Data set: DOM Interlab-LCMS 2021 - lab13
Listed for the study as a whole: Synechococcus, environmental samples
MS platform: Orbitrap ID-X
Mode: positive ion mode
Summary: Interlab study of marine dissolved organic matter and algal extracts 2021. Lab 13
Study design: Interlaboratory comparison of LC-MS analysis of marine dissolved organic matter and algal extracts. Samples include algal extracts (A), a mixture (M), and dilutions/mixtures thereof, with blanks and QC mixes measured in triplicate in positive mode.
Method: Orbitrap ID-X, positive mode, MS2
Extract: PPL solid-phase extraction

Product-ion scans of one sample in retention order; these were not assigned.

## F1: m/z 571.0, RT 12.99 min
[89.1 96],[130.2 12],[133.2 90],[134.2 7],[177.3 30],[327.5 6],[371.6 100],[372.6 20],[554.0 8],[571.0 27]

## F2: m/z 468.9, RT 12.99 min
[71.2 17],[89.1 99],[90.2 20],[133.2 56],[134.2 16],[177.3 18],[283.5 27],[284.5 27],[452.8 100],[453.8 18]

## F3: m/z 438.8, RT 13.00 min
[89.1 57],[133.2 45],[151.2 4],[177.3 8],[195.3 4],[239.4 100],[240.4 9],[262.4 4],[421.8 12],[438.9 4]

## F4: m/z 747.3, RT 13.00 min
[87.1 12],[89.1 100],[90.2 13],[133.2 92],[134.2 15],[173.5 13],[177.3 24],[547.9 32],[548.9 61],[549.9 14]

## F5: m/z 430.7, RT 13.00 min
[71.2 28],[81.2 34],[95.2 38],[109.2 29],[120.2 77],[141.3 34],[253.5 31],[370.6 35],[430.7 69],[430.7 100]

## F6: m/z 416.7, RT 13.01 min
[129.2 41],[201.3 80],[203.3 41],[277.5 100],[309.5 60],[319.5 43],[341.6 52],[377.6 69],[387.7 52],[401.6 54]

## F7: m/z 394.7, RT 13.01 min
[71.2 7],[89.1 48],[130.2 6],[133.2 29],[151.2 6],[177.3 7],[195.3 100],[196.3 8],[377.7 16],[394.7 5]

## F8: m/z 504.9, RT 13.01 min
[95.2 44],[109.2 33],[125.2 35],[173.5 48],[203.3 39],[277.5 100],[291.5 46],[309.5 95],[323.6 52],[504.8 36]

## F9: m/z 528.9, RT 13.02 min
[89.1 100],[95.1 57],[109.2 50],[133.2 88],[153.2 61],[275.5 84],[277.5 48],[309.5 61],[328.5 61],[329.5 63]

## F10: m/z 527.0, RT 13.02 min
[89.1 67],[130.2 6],[133.2 71],[134.2 5],[177.3 19],[283.5 5],[327.5 100],[328.5 22],[509.9 7],[527.0 16]

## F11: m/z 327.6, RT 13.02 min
[71.1 100],[71.2 24],[72.1 54],[89.2 47],[141.3 17],[173.5 21],[282.6 40],[295.5 19],[327.5 18],[327.7 35]

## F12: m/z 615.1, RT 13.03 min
[89.1 50],[102.2 18],[128.2 17],[133.2 40],[146.2 18],[174.2 67],[188.3 100],[335.5 24],[415.7 18],[416.7 29]

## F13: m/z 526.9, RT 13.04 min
[89.1 71],[133.2 66],[177.3 16],[221.4 5],[239.4 4],[283.5 4],[327.5 100],[328.5 14],[509.9 11],[527.0 21]

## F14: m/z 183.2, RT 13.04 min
[57.0 23],[60.0 24],[73.0 10],[101.1 24],[114.1 100],[119.1 78],[132.1 15],[142.1 19],[142.1 76],[155.1 23]

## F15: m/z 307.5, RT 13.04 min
[67.1 25],[69.1 39],[81.2 64],[83.2 25],[95.2 57],[107.2 33],[109.2 48],[173.5 36],[275.5 54],[307.5 100]

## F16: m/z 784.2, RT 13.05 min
[149.2 18],[173.5 11],[173.5 10],[173.5 17],[173.5 100],[309.5 10],[504.8 11],[549.3 11],[671.9 11],[784.2 36]

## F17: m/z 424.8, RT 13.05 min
[71.2 21],[85.2 15],[89.1 95],[130.2 10],[133.2 60],[177.3 13],[239.4 44],[257.5 9],[407.7 100],[408.7 18]

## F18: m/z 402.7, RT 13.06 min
[81.2 20],[95.2 31],[109.2 21],[275.5 23],[293.5 29],[303.5 51],[307.6 58],[321.6 100],[322.6 18],[353.6 69]

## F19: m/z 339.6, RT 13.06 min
[67.1 23],[69.1 83],[81.2 37],[95.2 32],[101.2 45],[137.2 35],[151.3 20],[177.3 27],[275.5 69],[307.5 100]

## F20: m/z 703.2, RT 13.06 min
[87.1 9],[89.1 100],[130.2 9],[133.2 93],[134.2 5],[177.3 31],[221.4 7],[503.8 73],[504.8 23],[703.2 44]

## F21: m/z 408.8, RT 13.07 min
[71.2 14],[89.1 81],[95.2 9],[133.2 38],[173.5 9],[195.3 100],[363.7 25],[377.6 11],[408.7 69],[408.8 9]

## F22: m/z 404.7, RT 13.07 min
[69.1 18],[81.2 19],[95.2 31],[109.2 21],[209.3 19],[279.4 23],[323.5 100],[355.6 51],[404.7 30],[404.7 34]

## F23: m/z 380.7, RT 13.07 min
[71.2 27],[85.2 18],[89.1 100],[130.2 10],[133.2 46],[151.2 7],[177.3 12],[195.3 56],[363.7 93],[364.7 22]

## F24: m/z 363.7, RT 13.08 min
[71.2 26],[73.1 4],[85.2 17],[89.1 100],[107.2 5],[133.2 37],[151.2 6],[177.3 8],[195.3 33],[363.7 16]

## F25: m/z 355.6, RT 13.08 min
[69.1 31],[81.2 30],[83.2 23],[93.2 22],[95.2 30],[97.1 27],[305.6 99],[323.5 40],[323.6 33],[355.6 100]

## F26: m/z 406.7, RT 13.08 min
[71.2 13],[83.2 8],[89.1 33],[133.2 15],[189.3 10],[215.3 100],[216.3 10],[239.4 8],[245.4 41],[406.7 9]

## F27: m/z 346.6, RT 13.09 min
[95.2 3],[173.5 4],[173.5 3],[300.6 69],[301.6 10],[310.6 15],[328.6 76],[329.6 14],[346.6 100],[346.7 4]

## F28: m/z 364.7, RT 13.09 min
[71.2 28],[85.2 13],[89.1 100],[90.2 22],[133.2 31],[151.2 20],[185.3 15],[195.3 21],[196.3 15],[364.7 15]

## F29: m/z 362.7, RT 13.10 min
[71.2 26],[85.2 15],[89.1 100],[107.2 5],[133.2 43],[151.2 9],[173.5 6],[177.3 9],[195.3 37],[247.4 6]

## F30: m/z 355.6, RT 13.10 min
[69.1 27],[81.2 20],[83.2 20],[95.2 30],[109.2 23],[277.5 21],[305.6 100],[323.5 19],[323.6 35],[355.6 81]

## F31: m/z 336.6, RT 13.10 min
[71.2 28],[85.2 17],[89.1 100],[107.2 5],[130.2 10],[133.2 33],[151.2 90],[257.5 4],[319.6 53],[320.6 7]

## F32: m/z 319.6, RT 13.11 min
[71.2 32],[85.2 19],[89.1 100],[90.2 3],[107.2 4],[130.2 3],[133.2 20],[151.2 42],[279.4 4],[319.6 3]

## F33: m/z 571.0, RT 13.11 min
[89.1 100],[133.2 69],[155.2 70],[173.5 23],[177.3 23],[211.3 60],[277.5 42],[309.5 40],[371.6 49],[372.6 65]

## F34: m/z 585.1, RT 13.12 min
[89.1 89],[95.2 16],[133.2 82],[173.5 32],[177.3 29],[311.6 14],[371.6 100],[372.6 15],[584.9 30],[585.1 23]

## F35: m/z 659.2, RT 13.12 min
[87.1 7],[89.1 92],[130.2 9],[133.2 100],[173.5 7],[177.3 30],[221.4 8],[459.7 99],[460.7 19],[659.2 51]

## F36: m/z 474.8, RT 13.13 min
[81.2 51],[95.2 44],[109.2 50],[151.3 38],[277.5 95],[291.5 40],[309.5 100],[323.6 41],[375.7 73],[407.7 47]

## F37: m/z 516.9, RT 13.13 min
[81.2 52],[83.2 50],[95.2 46],[109.2 51],[121.2 45],[125.2 54],[173.5 100],[203.3 64],[277.5 76],[309.5 55]

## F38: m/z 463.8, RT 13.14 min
[81.2 89],[89.1 94],[95.2 84],[109.2 69],[133.2 79],[135.3 63],[173.5 100],[173.5 63],[191.3 88],[417.7 76]

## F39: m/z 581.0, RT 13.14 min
[109.2 38],[119.2 37],[163.3 41],[277.5 41],[307.5 35],[379.6 62],[549.9 100],[550.9 54],[564.9 94],[565.9 44]

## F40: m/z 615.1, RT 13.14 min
[89.1 88],[130.2 8],[133.2 89],[134.2 6],[177.3 29],[221.4 6],[371.6 5],[415.7 100],[416.7 23],[615.1 46]

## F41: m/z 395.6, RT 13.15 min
[81.2 48],[89.1 77],[95.2 53],[133.2 44],[195.3 100],[196.3 57],[245.5 43],[378.7 46],[395.6 63],[395.7 72]

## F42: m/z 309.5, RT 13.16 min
[67.1 14],[69.1 16],[81.2 19],[93.2 17],[95.1 17],[107.2 19],[151.3 26],[161.3 14],[203.3 14],[277.5 100]

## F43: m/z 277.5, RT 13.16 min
[67.1 17],[69.1 12],[79.1 17],[81.2 19],[93.2 30],[95.1 12],[105.2 13],[107.2 20],[135.3 12],[277.5 100]

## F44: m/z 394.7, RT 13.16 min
[69.1 5],[71.2 12],[85.2 7],[89.1 58],[133.2 33],[151.2 7],[177.3 6],[195.3 100],[196.3 7],[377.7 24]

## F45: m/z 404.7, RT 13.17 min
[95.2 25],[109.2 31],[113.2 58],[115.2 66],[127.2 50],[145.2 99],[217.4 29],[291.5 25],[323.5 100],[355.6 83]

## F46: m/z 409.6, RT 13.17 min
[81.2 9],[89.1 22],[95.2 10],[109.2 9],[133.2 12],[173.5 10],[195.3 28],[196.3 13],[409.6 100],[409.7 53]

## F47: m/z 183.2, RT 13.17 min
[57.0 26],[60.0 26],[101.1 27],[114.1 100],[119.1 87],[132.1 12],[142.1 22],[142.1 76],[155.1 26],[173.5 10]

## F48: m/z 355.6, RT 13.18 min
[81.2 17],[109.2 12],[113.2 31],[115.2 37],[145.2 29],[173.5 19],[277.5 11],[305.6 34],[355.6 14],[355.6 100]

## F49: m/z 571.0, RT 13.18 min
[89.1 100],[133.2 92],[134.2 6],[177.3 28],[221.4 6],[283.5 5],[327.5 6],[371.6 99],[372.6 22],[571.0 22]

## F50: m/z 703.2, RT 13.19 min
[87.1 10],[89.1 100],[130.2 7],[133.2 90],[134.2 7],[177.3 27],[221.4 5],[503.8 70],[504.8 24],[703.2 47]

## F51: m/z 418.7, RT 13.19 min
[83.2 27],[97.2 29],[125.2 48],[149.3 23],[185.3 24],[189.3 59],[203.3 100],[245.4 64],[259.4 41],[387.7 44]

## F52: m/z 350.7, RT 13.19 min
[71.2 25],[85.2 18],[89.1 78],[117.2 6],[133.2 19],[151.2 100],[291.5 6],[319.5 14],[319.6 6],[333.6 22]

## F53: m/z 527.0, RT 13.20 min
[89.1 74],[130.2 9],[133.2 79],[177.3 20],[270.5 5],[283.5 5],[327.5 100],[328.5 19],[527.0 15],[527.0 10]

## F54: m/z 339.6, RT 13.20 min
[69.1 12],[81.2 18],[83.2 13],[93.2 12],[95.2 20],[247.5 11],[275.5 19],[307.5 100],[308.5 12],[339.6 47]

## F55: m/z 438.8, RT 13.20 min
[89.1 52],[133.2 42],[151.2 4],[177.3 7],[195.3 4],[239.4 100],[240.4 8],[421.8 6]

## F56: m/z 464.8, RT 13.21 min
[89.1 3],[125.2 4],[133.2 3],[215.3 5],[229.4 100],[230.4 10],[303.5 16],[304.5 2],[335.5 5],[464.8 3]

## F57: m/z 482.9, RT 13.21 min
[89.1 100],[90.2 27],[91.2 13],[133.2 58],[134.2 28],[135.2 13],[177.3 19],[283.5 48],[284.5 82],[285.5 99]

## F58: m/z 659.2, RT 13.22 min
[87.1 7],[89.1 100],[130.2 9],[133.2 95],[134.2 6],[177.3 32],[221.4 7],[459.7 91],[460.7 19],[659.2 53]

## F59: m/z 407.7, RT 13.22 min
[69.1 12],[71.2 13],[89.1 22],[129.2 22],[133.2 13],[149.2 59],[195.3 39],[263.4 16],[407.7 100],[407.7 35]

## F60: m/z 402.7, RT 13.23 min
[81.2 39],[95.2 55],[109.2 33],[275.5 48],[293.5 37],[303.5 73],[307.6 96],[321.6 100],[339.6 63],[353.6 85]

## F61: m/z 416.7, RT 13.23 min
[95.2 45],[109.2 35],[123.2 39],[289.5 32],[307.6 61],[317.6 48],[321.6 96],[335.6 51],[353.6 47],[367.6 100]

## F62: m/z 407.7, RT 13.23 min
[69.1 13],[71.2 12],[89.1 26],[129.2 26],[133.2 19],[149.2 42],[195.3 58],[263.4 14],[407.7 100],[407.7 20]

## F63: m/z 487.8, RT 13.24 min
[109.2 6],[155.2 7],[169.3 6],[203.3 8],[277.5 13],[291.5 6],[309.5 16],[323.6 7],[487.8 6],[487.8 100]

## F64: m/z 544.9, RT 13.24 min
[95.2 54],[109.2 50],[121.2 47],[135.3 49],[165.3 50],[173.5 99],[179.3 44],[277.5 69],[309.5 52],[544.9 100]

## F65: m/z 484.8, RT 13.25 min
[89.1 95],[90.2 26],[133.2 60],[134.2 30],[177.3 16],[178.3 13],[283.5 49],[284.5 91],[285.5 100],[484.9 15]

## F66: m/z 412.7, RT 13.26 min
[69.1 44],[81.2 60],[83.2 58],[95.2 82],[109.2 100],[116.2 49],[135.3 53],[144.2 85],[176.3 98],[363.6 50]

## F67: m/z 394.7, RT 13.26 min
[89.1 46],[107.2 4],[130.2 5],[133.2 29],[151.2 6],[177.3 6],[195.3 100],[196.3 7],[377.7 2]

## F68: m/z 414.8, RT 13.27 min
[86.1 14],[95.2 3],[109.2 4],[118.1 7],[150.3 7],[308.6 100],[309.6 16],[333.6 4],[365.6 3],[414.8 11]

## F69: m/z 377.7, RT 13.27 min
[89.1 100],[90.2 4],[107.2 7],[130.2 4],[133.2 50],[151.2 10],[177.3 9],[195.3 100],[196.3 9],[377.6 8]

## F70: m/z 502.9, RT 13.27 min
[81.2 20],[95.2 22],[109.2 20],[141.2 27],[251.4 76],[283.5 92],[284.5 19],[308.6 100],[309.6 19],[440.7 19]

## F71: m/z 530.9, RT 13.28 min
[81.2 21],[109.2 27],[203.3 24],[277.5 100],[278.5 30],[291.5 25],[295.5 26],[309.5 87],[310.6 22],[530.8 22]

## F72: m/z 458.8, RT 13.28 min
[95.2 3],[109.2 3],[155.2 4],[173.5 3],[194.3 4],[201.3 3],[308.6 100],[309.6 19],[391.7 4],[458.8 11]

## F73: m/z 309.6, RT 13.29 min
[69.1 37],[71.2 16],[81.2 21],[83.2 27],[95.2 23],[97.2 18],[109.2 28],[123.2 18],[135.2 62],[161.3 100]

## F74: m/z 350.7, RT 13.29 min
[71.2 5],[89.1 59],[117.2 14],[130.2 6],[133.2 10],[151.2 100],[152.3 6],[179.3 4],[291.6 5],[319.6 5]

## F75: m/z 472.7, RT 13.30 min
[109.2 6],[144.2 24],[176.2 28],[178.2 5],[191.4 5],[222.3 9],[236.3 40],[380.6 7],[440.7 100],[441.7 33]

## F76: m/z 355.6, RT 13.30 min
[69.1 4],[93.2 4],[100.2 7],[117.2 3],[121.2 4],[123.2 3],[173.5 15],[305.6 15],[355.6 3],[355.6 100]

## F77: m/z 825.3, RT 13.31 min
[125.2 18],[173.5 73],[251.4 17],[313.6 91],[314.6 26],[325.6 29],[327.6 25],[564.0 52],[565.0 100],[566.0 79]

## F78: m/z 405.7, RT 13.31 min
[69.1 30],[81.2 21],[83.2 28],[95.2 23],[107.2 23],[109.2 35],[121.2 20],[123.2 20],[239.3 21],[405.7 100]

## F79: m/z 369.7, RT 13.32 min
[95.2 10],[121.2 12],[173.5 17],[291.6 16],[301.6 11],[308.6 10],[319.6 100],[320.6 23],[351.6 11],[369.8 43]

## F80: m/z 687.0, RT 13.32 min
[83.1 9],[173.5 19],[181.2 16],[313.4 13],[369.5 31],[557.8 18],[613.9 35],[614.9 14],[670.0 100],[671.0 51]

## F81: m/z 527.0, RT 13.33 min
[89.1 67],[130.2 7],[133.2 71],[177.3 18],[239.4 5],[327.5 100],[328.5 22],[509.9 6],[526.8 11],[527.0 17]

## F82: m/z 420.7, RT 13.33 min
[89.1 19],[125.2 8],[133.2 14],[203.3 6],[215.3 6],[229.4 100],[230.4 10],[239.4 16],[259.4 32],[291.5 6]

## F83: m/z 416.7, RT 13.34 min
[81.2 24],[95.2 28],[109.2 27],[289.5 21],[307.6 31],[317.6 57],[321.6 49],[335.6 100],[367.6 86],[368.7 20]

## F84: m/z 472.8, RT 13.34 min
[95.2 8],[135.1 20],[136.2 14],[144.2 93],[176.2 100],[178.2 18],[236.3 24],[405.7 8],[440.7 29],[441.7 14]

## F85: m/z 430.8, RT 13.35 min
[95.2 50],[109.2 57],[123.2 35],[321.6 56],[331.6 39],[335.6 50],[349.6 50],[353.7 41],[363.6 38],[381.7 100]

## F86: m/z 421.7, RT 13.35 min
[89.1 45],[109.2 8],[127.2 23],[133.2 36],[149.2 9],[179.3 6],[195.3 10],[230.4 6],[239.4 38],[421.7 100]

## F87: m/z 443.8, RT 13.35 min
[83.2 35],[95.2 50],[109.2 46],[134.2 53],[159.2 46],[189.3 36],[345.6 57],[363.6 42],[377.6 100],[413.7 36]

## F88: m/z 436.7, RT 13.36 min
[95.2 23],[109.2 22],[127.2 31],[198.3 40],[277.5 74],[316.6 22],[408.7 24],[418.7 35],[436.7 100],[436.8 40]

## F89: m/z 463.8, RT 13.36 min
[81.2 17],[89.1 100],[95.2 18],[109.2 26],[133.2 70],[239.4 44],[283.5 61],[322.6 18],[425.4 33],[433.7 32]

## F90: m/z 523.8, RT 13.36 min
[383.6 10],[427.7 14],[437.7 31],[438.7 13],[455.7 100],[456.7 44],[473.8 38],[474.8 21],[523.8 21],[523.9 10]

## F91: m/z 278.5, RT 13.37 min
[151.2 43],[166.3 100],[167.3 2],[201.2 5],[219.3 11],[278.5 98]

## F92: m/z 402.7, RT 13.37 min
[95.2 15],[99.1 14],[109.2 13],[293.5 33],[303.5 36],[321.6 100],[322.6 19],[339.6 74],[340.6 14],[353.6 42]

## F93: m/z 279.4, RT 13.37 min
[81.2 2],[151.2 6],[152.2 5],[166.3 12],[167.3 13],[173.5 4],[201.2 2],[219.3 38],[279.4 100],[279.5 25]

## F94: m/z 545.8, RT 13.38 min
[95.2 22],[109.2 21],[125.2 17],[277.5 25],[293.5 14],[307.5 29],[309.5 31],[545.8 87],[545.9 100],[545.9 21]

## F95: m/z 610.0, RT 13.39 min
[173.5 45],[272.5 42],[355.4 17],[388.6 15],[414.7 28],[472.8 44],[577.9 61],[578.9 24],[609.9 34],[610.0 100]

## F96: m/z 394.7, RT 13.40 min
[89.1 64],[90.2 13],[130.2 6],[133.2 34],[134.2 14],[151.2 7],[195.3 100],[196.3 66],[197.3 7],[378.7 7]

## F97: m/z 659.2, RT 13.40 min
[87.1 8],[89.1 100],[133.2 89],[173.5 14],[177.3 29],[221.4 9],[459.7 71],[460.7 19],[642.1 10],[659.2 48]

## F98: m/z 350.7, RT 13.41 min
[71.2 7],[85.2 5],[89.1 71],[107.2 3],[130.2 8],[133.2 12],[151.2 100],[152.3 6],[333.6 3]

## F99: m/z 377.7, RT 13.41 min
[71.2 7],[89.1 100],[107.2 7],[130.2 5],[133.2 51],[151.2 15],[177.3 8],[195.3 91],[196.3 9],[377.6 17]

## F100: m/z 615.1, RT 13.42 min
[89.1 100],[130.2 11],[133.2 92],[177.3 30],[221.4 7],[415.7 89],[416.7 16],[598.1 17],[599.1 8],[615.1 53]

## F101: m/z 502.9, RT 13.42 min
[109.2 49],[203.3 53],[235.4 60],[249.4 57],[267.5 69],[277.5 80],[279.5 65],[309.5 100],[311.6 55],[421.7 45]

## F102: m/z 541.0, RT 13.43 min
[89.1 80],[133.2 88],[173.5 10],[177.3 17],[307.5 23],[327.5 100],[328.5 25],[339.6 12],[541.0 14],[541.1 10]

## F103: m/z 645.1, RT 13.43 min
[81.2 9],[87.1 11],[89.1 100],[133.2 76],[173.5 43],[177.3 25],[459.7 77],[460.7 14],[645.0 18],[645.1 40]

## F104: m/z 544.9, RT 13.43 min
[81.2 21],[109.2 32],[121.2 28],[135.1 26],[216.2 24],[216.3 52],[248.3 100],[277.5 36],[309.5 29],[544.9 38]

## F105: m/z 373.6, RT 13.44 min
[69.1 20],[81.2 23],[95.2 26],[109.2 15],[133.2 15],[173.5 17],[217.4 39],[235.4 41],[333.6 100],[373.6 17]

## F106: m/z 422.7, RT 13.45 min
[81.2 16],[95.2 23],[109.2 21],[133.2 15],[217.4 64],[235.4 100],[255.5 19],[267.5 56],[373.6 41],[422.7 26]

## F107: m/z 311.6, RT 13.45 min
[69.1 35],[81.2 26],[95.2 28],[107.2 22],[109.2 23],[135.3 23],[153.3 46],[233.5 21],[261.5 26],[279.5 100]

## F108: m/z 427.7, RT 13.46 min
[81.2 9],[95.2 11],[97.2 5],[101.2 5],[109.2 8],[121.2 7],[379.7 7],[427.7 100],[427.7 9],[427.7 11]

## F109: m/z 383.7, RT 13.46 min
[69.1 57],[83.2 40],[97.2 33],[109.2 45],[111.2 32],[123.2 50],[137.2 39],[155.3 58],[305.6 67],[333.6 100]

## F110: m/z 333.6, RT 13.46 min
[59.1 38],[71.2 86],[85.2 65],[89.1 100],[133.2 12],[151.2 74],[173.5 13],[173.5 18],[251.3 15],[333.6 15]

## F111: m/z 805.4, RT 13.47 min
[89.1 72],[133.2 100],[146.9 10],[173.5 9],[175.3 8],[177.3 33],[221.4 10],[591.9 71],[593.0 30],[805.4 44]

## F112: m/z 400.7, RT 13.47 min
[69.1 33],[97.2 38],[123.2 36],[155.3 36],[173.5 32],[305.6 61],[333.6 100],[351.6 31],[369.7 60],[400.7 32]

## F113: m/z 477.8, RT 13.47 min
[95.2 11],[109.2 11],[121.2 10],[123.2 10],[134.2 10],[168.2 42],[173.5 13],[243.4 100],[244.4 18],[317.5 20]

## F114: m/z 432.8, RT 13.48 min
[83.2 10],[97.2 21],[107.2 14],[125.2 38],[153.2 12],[163.3 13],[189.3 16],[203.3 100],[259.4 38],[401.7 21]

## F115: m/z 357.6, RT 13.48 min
[67.1 21],[81.2 27],[87.1 20],[93.2 21],[95.2 29],[155.2 36],[291.5 21],[293.5 65],[325.5 100],[357.6 25]

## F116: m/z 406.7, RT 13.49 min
[69.1 52],[83.2 19],[199.3 45],[237.4 41],[265.4 35],[281.4 26],[293.5 24],[325.5 100],[357.6 29],[389.7 29]

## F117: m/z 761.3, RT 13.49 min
[89.1 76],[130.2 10],[133.2 100],[134.2 9],[173.5 11],[177.3 34],[221.4 9],[547.9 96],[548.9 32],[761.3 93]

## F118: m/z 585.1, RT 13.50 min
[89.1 100],[133.2 83],[155.2 8],[173.5 11],[177.3 21],[211.3 11],[371.6 100],[372.6 21],[584.9 33],[585.1 29]
